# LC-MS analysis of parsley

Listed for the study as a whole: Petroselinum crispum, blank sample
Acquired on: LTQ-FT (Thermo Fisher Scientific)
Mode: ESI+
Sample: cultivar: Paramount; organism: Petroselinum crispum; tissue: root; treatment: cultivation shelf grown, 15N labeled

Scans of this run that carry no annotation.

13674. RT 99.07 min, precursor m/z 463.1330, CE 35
444.5063 | 1.000; 445.2693 | 0.684; 193.2364 | 0.534; 393.2699 | 0.488; 207.0162 | 0.329;
194.1196 | 0.324; 448.3662 | 0.284; 419.1816 | 0.244; 435.4012 | 0.235; 430.7196 | 0.187;
399.1635 | 0.181; 191.9844 | 0.161; 413.4850 | 0.160; 210.1797 | 0.150; 335.1349 | 0.145;
190.9785 | 0.139; 201.7741 | 0.139; 212.8174 | 0.129; 421.4580 | 0.128; 365.4199 | 0.119;
332.3923 | 0.118; 327.2547 | 0.118

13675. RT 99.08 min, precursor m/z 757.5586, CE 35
738.9294 | 1.000; 739.7684 | 0.821; 711.6159 | 0.461; 683.3222 | 0.435; 593.6215 | 0.418;
501.3461 | 0.354; 447.3532 | 0.329; 720.3529 | 0.256; 716.1300 | 0.241; 725.6835 | 0.203;
553.2612 | 0.193; 718.3491 | 0.191; 604.6636 | 0.180; 427.3425 | 0.179; 692.0135 | 0.179;
437.9374 | 0.168; 689.3845 | 0.166; 673.5461 | 0.166; 677.2964 | 0.166; 722.4559 | 0.156;
419.1086 | 0.154; 409.3159 | 0.154

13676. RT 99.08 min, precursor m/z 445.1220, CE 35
430.1445 | 1.000; 427.3850 | 0.533; 428.4789 | 0.239; 409.3601 | 0.170; 402.7202 | 0.158;
359.8001 | 0.145; 422.6983 | 0.130; 418.4918 | 0.117; 343.6800 | 0.094; 287.1588 | 0.092;
333.3176 | 0.092; 389.3774 | 0.091; 373.2404 | 0.085; 269.2257 | 0.085; 320.9351 | 0.085;
339.2622 | 0.074; 152.9950 | 0.074; 374.1118 | 0.073; 193.1951 | 0.073; 403.3922 | 0.065;
390.0087 | 0.060; 372.0691 | 0.060

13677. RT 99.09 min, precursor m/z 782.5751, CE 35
764.4147 | 1.000; 368.2892 | 0.237; 720.5291 | 0.178; 502.3746 | 0.178; 728.6514 | 0.173;
754.5883 | 0.152; 559.2941 | 0.149; 391.7268 | 0.142; 618.1559 | 0.140; 723.3294 | 0.130;
552.2121 | 0.130; 461.4337 | 0.121; 666.3290 | 0.120; 671.3737 | 0.120; 439.9492 | 0.111;
682.4799 | 0.111; 599.4805 | 0.111; 556.2914 | 0.111; 529.4019 | 0.102; 765.1717 | 0.101;
610.1028 | 0.101; 718.2706 | 0.101

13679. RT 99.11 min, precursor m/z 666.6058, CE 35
649.4211 | 1.000; 477.3198 | 0.175; 621.4776 | 0.144; 417.3815 | 0.113; 631.3812 | 0.100;
278.9234 | 0.077; 508.7619 | 0.077; 509.3961 | 0.075; 405.2893 | 0.073; 283.2231 | 0.070;
587.6075 | 0.067; 287.1506 | 0.067; 637.3893 | 0.067; 553.6193 | 0.063; 550.1627 | 0.056;
297.2509 | 0.056; 450.5335 | 0.053; 658.1945 | 0.053; 323.2866 | 0.053; 632.3062 | 0.049;
635.4014 | 0.049; 377.2811 | 0.047

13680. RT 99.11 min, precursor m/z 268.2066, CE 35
182.0572 | 1.000; 196.0745 | 0.545; 197.0798 | 0.382; 183.0776 | 0.236; 184.0449 | 0.155;
210.0852 | 0.126; 198.0661 | 0.111; 211.1591 | 0.082; 214.1859 | 0.077; 168.1044 | 0.070;
240.2112 | 0.070; 252.1635 | 0.066; 170.1144 | 0.065; 238.2025 | 0.064; 130.0715 | 0.060;
169.1004 | 0.055; 266.1873 | 0.049; 156.0918 | 0.046; 195.1773 | 0.037; 144.0168 | 0.037;
212.1516 | 0.032; 253.2413 | 0.032

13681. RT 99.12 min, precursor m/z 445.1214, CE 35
430.0530 | 1.000; 399.4465 | 0.106; 377.3470 | 0.087; 193.0260 | 0.087; 343.1617 | 0.073;
341.3323 | 0.069; 417.3568 | 0.067; 289.3228 | 0.065; 389.7320 | 0.061; 395.4715 | 0.057;
276.8379 | 0.049; 283.2747 | 0.046; 330.3460 | 0.045; 390.4413 | 0.045; 413.6568 | 0.045;
188.8689 | 0.045; 406.7030 | 0.042; 158.8445 | 0.042; 171.0070 | 0.038; 148.9275 | 0.037;
358.6654 | 0.037; 378.2767 | 0.037

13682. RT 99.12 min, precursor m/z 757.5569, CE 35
739.2134 | 1.000; 738.4045 | 0.348; 721.4529 | 0.260; 740.3381 | 0.238; 679.8876 | 0.205;
626.3124 | 0.183; 500.5593 | 0.177; 656.5684 | 0.135; 659.3806 | 0.133; 553.1502 | 0.129;
630.5529 | 0.123; 315.1025 | 0.111; 720.6092 | 0.110; 465.9878 | 0.104; 469.3093 | 0.104;
654.3293 | 0.098; 563.5844 | 0.098; 530.9986 | 0.097; 591.1027 | 0.092; 682.6232 | 0.086;
483.5923 | 0.086; 620.6171 | 0.081

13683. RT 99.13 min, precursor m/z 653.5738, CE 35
383.3369 | 1.000; 636.6743 | 0.473; 401.2851 | 0.390; 635.6411 | 0.313; 384.3688 | 0.296;
201.0768 | 0.256; 215.1215 | 0.231; 389.2940 | 0.198; 355.2900 | 0.190; 402.2783 | 0.171;
341.4068 | 0.169; 333.2506 | 0.160; 229.0307 | 0.151; 407.0173 | 0.150; 219.0956 | 0.148;
369.2405 | 0.136; 371.3179 | 0.134; 319.2753 | 0.115; 187.1280 | 0.105; 327.2343 | 0.096;
247.0930 | 0.092; 522.1978 | 0.087

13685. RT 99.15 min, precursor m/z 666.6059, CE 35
647.9922 | 1.000; 648.8840 | 0.733; 625.4488 | 0.376; 649.5219 | 0.225; 635.1486 | 0.222;
620.2023 | 0.178; 630.3856 | 0.170; 534.3755 | 0.145; 650.4802 | 0.128; 501.3839 | 0.120;
609.4315 | 0.113; 286.9498 | 0.113; 454.3973 | 0.113; 527.5941 | 0.113; 579.7382 | 0.112;
576.2073 | 0.112; 633.3853 | 0.112; 472.3964 | 0.105; 607.5618 | 0.105; 400.8173 | 0.099;
642.6479 | 0.097; 409.4803 | 0.092

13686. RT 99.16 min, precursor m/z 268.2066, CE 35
182.0070 | 1.000; 196.0856 | 0.497; 197.0616 | 0.337; 183.1026 | 0.214; 184.0361 | 0.136;
210.1156 | 0.119; 198.0883 | 0.106; 211.1066 | 0.076; 170.0661 | 0.074; 130.0888 | 0.070;
214.1897 | 0.070; 238.2121 | 0.069; 168.0953 | 0.063; 240.1422 | 0.062; 266.2397 | 0.045;
169.0638 | 0.044; 252.2396 | 0.038; 224.1730 | 0.035; 144.0181 | 0.034; 195.2395 | 0.032;
106.9429 | 0.031; 156.0309 | 0.031

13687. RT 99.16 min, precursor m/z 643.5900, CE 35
625.4993 | 1.000; 356.0297 | 0.160; 557.6102 | 0.155; 599.5303 | 0.135; 411.3693 | 0.119;
501.0007 | 0.108; 530.5202 | 0.099; 615.5848 | 0.098; 282.0793 | 0.086; 523.2552 | 0.080;
328.3411 | 0.080; 597.4857 | 0.076; 371.8666 | 0.071; 273.2018 | 0.071; 355.0488 | 0.071;
543.5606 | 0.068; 445.1740 | 0.067; 576.2044 | 0.062; 583.5297 | 0.062; 505.4190 | 0.058;
517.5417 | 0.058; 596.7623 | 0.055
